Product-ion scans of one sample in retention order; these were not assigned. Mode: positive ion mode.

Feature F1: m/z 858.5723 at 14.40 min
283.038 11
285.010 11
482.241 21
497.199 12
498.264 10
576.571 10
596.557 19
598.627 35
620.237 10
673.561 100
773.390 55
776.355 21
778.344 21
798.641 10
799.500 18
800.465 25
840.431 24
858.570 78

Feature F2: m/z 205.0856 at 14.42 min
90.964 33
159.033 30
162.129 53
164.921 100
178.959 38

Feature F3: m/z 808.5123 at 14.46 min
370.244 7
371.243 5
588.445 4
589.406 11
590.441 5
623.529 100

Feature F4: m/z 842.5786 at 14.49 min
463.263 6
464.264 3
485.210 15
486.193 9
487.235 6
514.320 2
545.941 2
588.322 6
657.356 2
755.481 4
757.752 2
762.498 3
782.528 4
783.509 2
784.525 4
824.487 4
836.063 2
842.575 100

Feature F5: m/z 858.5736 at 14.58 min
283.036 10
283.938 7
496.315 9
505.264 6
508.222 8
534.680 11
596.539 14
597.514 8
598.626 28
651.510 6
673.489 100
771.573 11
773.636 21
798.388 8
799.558 15
814.231 6
819.939 7
840.434 18

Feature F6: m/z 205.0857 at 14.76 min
104.952 43
142.129 34
156.850 36
162.127 52
164.921 100
167.185 39
205.089 96

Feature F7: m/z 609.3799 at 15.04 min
184.157 9
310.356 7
333.021 14
363.172 11
366.186 7
419.303 20
420.357 7
471.547 24
475.348 34
482.234 8
551.518 34
553.256 14
572.496 8
573.700 8
590.529 38
591.596 100
592.494 79
593.697 16

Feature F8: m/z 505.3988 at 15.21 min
209.181 18
221.098 13
226.262 10
302.150 16
310.110 9
346.266 12
354.333 17
376.268 25
378.056 22
407.334 8
428.470 23
446.211 5
447.268 25
459.435 19
461.277 8
486.486 14
487.509 100
488.459 77

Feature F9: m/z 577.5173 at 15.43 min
123.058 4
135.009 7
149.135 4
219.124 6
237.167 21
239.171 15
247.194 7
265.207 35
266.217 7
267.223 8
319.258 4
320.319 4
321.313 6
339.250 23
340.257 35
341.281 9
503.491 9
577.511 100

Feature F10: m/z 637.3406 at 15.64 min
281.196 3
311.172 5
337.221 4
353.241 7
367.192 13
375.084 42
385.157 4
417.122 4
431.157 100
581.275 6

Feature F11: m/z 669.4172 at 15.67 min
210.203 3
308.222 100
309.193 54
361.273 23
362.301 41
413.234 3
549.548 5
571.550 14
594.115 4
611.391 27
651.474 37

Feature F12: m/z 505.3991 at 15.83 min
123.127 14
220.266 9
281.090 12
329.107 7
383.440 23
407.276 8
417.192 8
423.435 19
432.509 16
449.456 14
463.275 26
483.883 24
486.689 23
487.420 69
488.309 100
489.063 16
497.467 12
499.463 19

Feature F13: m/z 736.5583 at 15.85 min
549.521 4
550.493 4
551.518 17
595.488 100
678.514 19

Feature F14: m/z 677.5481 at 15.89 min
184.073 100
185.077 28
186.077 13

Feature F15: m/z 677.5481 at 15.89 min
184.074 100
185.061 26
186.135 10
659.596 13

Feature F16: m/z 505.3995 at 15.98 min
192.939 32
215.203 53
250.289 54
251.315 34
266.286 28
302.081 32
392.400 31
417.122 28
420.244 27
433.756 29
435.072 27
446.096 50
447.255 60
449.421 27
459.357 33
488.497 95
489.430 42
497.062 100

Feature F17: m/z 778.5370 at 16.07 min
184.032 100
524.339 3
550.323 4
595.522 4
691.480 36
718.515 14
719.471 23

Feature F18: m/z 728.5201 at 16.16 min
184.018 100
543.524 3
544.453 9
545.434 10
667.564 6
668.498 52
669.462 74
728.516 4

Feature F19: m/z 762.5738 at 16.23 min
127.140 5
184.073 100
262.105 5
265.092 5
280.884 5
321.665 6
337.278 9
465.698 4
572.690 6
576.492 6
577.511 29
621.476 10
632.282 5
672.554 5
727.118 5

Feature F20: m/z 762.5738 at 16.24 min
575.589 5
576.437 9
577.505 40
621.480 31
704.485 100
732.876 5

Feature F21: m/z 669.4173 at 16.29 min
543.578 5
544.528 10
545.568 10
549.606 15
571.542 100
611.470 58

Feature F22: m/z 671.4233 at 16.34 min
321.262 12
397.470 7
486.027 7
487.553 7
546.517 7
550.582 9
572.622 100
573.515 67
611.499 16
612.420 58
613.396 71
635.916 5
641.954 4
652.960 6
653.773 20
654.670 11
662.366 6

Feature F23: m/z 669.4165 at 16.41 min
306.245 3
309.241 4
433.155 4
545.594 18
549.597 11
571.595 91
611.471 100
651.621 5

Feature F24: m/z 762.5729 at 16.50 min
577.518 11
621.525 100
704.584 59

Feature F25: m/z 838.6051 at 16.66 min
512.548 5
513.442 17
514.510 14
651.663 13
652.574 16
653.585 98
667.571 3
676.633 3
753.615 55
756.587 4
779.188 4
780.588 100
820.550 3

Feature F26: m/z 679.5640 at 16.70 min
184.073 100
185.077 28
186.078 13

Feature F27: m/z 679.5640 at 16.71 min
184.017 100
184.997 32
186.016 14
661.540 6

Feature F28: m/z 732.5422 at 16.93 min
184.068 100
185.052 28
186.087 11

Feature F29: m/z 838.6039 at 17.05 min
651.652 10
652.724 17
653.625 100
780.734 7

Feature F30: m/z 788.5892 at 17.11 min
93.971 4
95.085 6
98.929 4
115.013 4
128.123 4
163.143 4
184.073 100
227.094 4
265.250 7
284.832 4
292.173 4
310.696 4
350.883 4
419.272 4
603.536 51
647.501 26
685.386 4
691.291 4

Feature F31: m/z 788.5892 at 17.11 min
603.559 30
647.549 19
730.597 100

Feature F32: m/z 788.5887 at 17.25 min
603.581 49
647.566 100
730.575 20

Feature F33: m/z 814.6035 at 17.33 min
627.571 14
628.596 17
629.560 94
756.596 100

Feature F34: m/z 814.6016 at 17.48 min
627.597 13
628.598 19
629.568 100
673.509 6
756.565 25

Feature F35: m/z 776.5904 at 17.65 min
184.157 9
577.639 5
591.635 23
603.593 18
635.563 100
717.757 3
718.613 68

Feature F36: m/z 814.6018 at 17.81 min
627.566 10
628.597 16
629.571 100
673.613 11
756.538 29

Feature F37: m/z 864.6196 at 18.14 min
520.606 5
521.658 7
522.555 8
540.571 4
679.572 29
806.556 100
846.714 33

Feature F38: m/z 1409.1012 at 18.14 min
703.564 77
704.600 29
705.615 21
706.534 81
720.687 9
886.575 11
887.671 20
888.757 26
889.609 100

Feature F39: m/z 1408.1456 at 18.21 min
686.693 4
703.610 80
704.641 100
705.658 31
717.674 3
718.714 4
886.733 57
887.723 76
888.801 31

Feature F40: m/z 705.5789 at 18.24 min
184.073 100
185.077 27
186.078 10

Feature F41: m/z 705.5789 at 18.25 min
184.079 100
185.091 32
186.165 12
687.589 11

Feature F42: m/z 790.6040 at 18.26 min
109.102 5
126.959 5
134.060 5
154.091 5
184.073 100
253.779 5
268.939 5
363.288 6
444.206 5
480.136 4
527.920 5
559.562 4
604.545 5
605.539 19
608.684 5
643.110 5
649.517 28
729.291 6

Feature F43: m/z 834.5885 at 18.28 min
184.031 100
185.006 23
185.995 9
627.556 4
649.557 14
747.516 5

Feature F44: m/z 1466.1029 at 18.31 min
732.582 67
733.545 100
734.518 51
746.529 9
747.558 14
748.563 7
916.629 6
917.669 4
1407.037 5

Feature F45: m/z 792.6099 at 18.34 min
95.086 4
146.982 26
154.100 3
184.073 100
549.492 7
587.507 5
609.485 21
733.478 5

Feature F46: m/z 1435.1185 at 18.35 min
703.009 6
703.622 50
732.590 83
746.692 9
915.620 100

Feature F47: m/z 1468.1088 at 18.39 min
125.000 4
184.073 100
185.077 24
186.078 12

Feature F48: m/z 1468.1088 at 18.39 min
732.574 27
733.567 71
734.583 100
735.558 71
736.558 24
746.621 3
747.584 12
748.548 13
749.561 11
916.612 3
917.623 7
918.667 5
1409.024 11

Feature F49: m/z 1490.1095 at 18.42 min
732.515 92
746.608 14
758.510 100
772.535 15
915.543 5
941.616 6
1430.981 7

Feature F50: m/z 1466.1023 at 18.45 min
732.620 56
733.645 100
734.623 58
746.655 8
747.608 13
748.674 7
916.751 7
1407.255 7

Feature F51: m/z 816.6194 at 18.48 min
629.687 15
630.577 16
631.567 100
675.608 29
756.736 3
757.740 6
758.629 83

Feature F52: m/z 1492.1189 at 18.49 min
732.602 59
733.622 91
734.581 48
746.667 6
747.745 14
748.652 9
758.603 62
759.619 100
760.618 52
772.624 11
773.652 15
774.629 7
916.685 4
942.686 6
943.730 4
1433.226 11

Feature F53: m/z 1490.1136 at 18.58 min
732.538 87
746.557 14
758.563 100
772.598 13
915.577 4
941.589 6
1431.089 4

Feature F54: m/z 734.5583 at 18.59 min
184.030 100
185.028 31
186.052 12

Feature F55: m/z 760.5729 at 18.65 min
184.023 100
185.019 26
186.025 11

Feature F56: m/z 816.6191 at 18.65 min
476.427 3
629.573 8
630.723 17
631.678 100
675.653 20
756.594 3
758.686 89

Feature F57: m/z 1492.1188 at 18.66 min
732.539 51
733.549 95
734.538 46
746.525 8
747.627 15
748.642 7
758.581 64
759.575 100
760.637 61
772.669 8
773.584 15
774.649 8
915.634 3
916.619 7
917.699 3
942.674 7
943.744 4
1433.122 11

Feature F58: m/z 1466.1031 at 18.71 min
732.668 67
733.629 100
734.609 57
746.605 9
747.640 12
748.570 9
916.697 5
917.809 4
1407.246 6

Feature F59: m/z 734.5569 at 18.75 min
184.084 100
185.081 26
186.083 11

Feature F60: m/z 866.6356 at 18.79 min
540.649 9
541.614 10
542.566 18
681.750 9
808.659 100

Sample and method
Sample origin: Homo sapiens
MS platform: LTQ Orbitrap Velos
Sample: time: 48 h post infection; strain: Huh7 cell line; method: positive ion mode lipidomics, LC-MS/MS; treatment: mock infection; material: cultured cells (lipid extract)
Data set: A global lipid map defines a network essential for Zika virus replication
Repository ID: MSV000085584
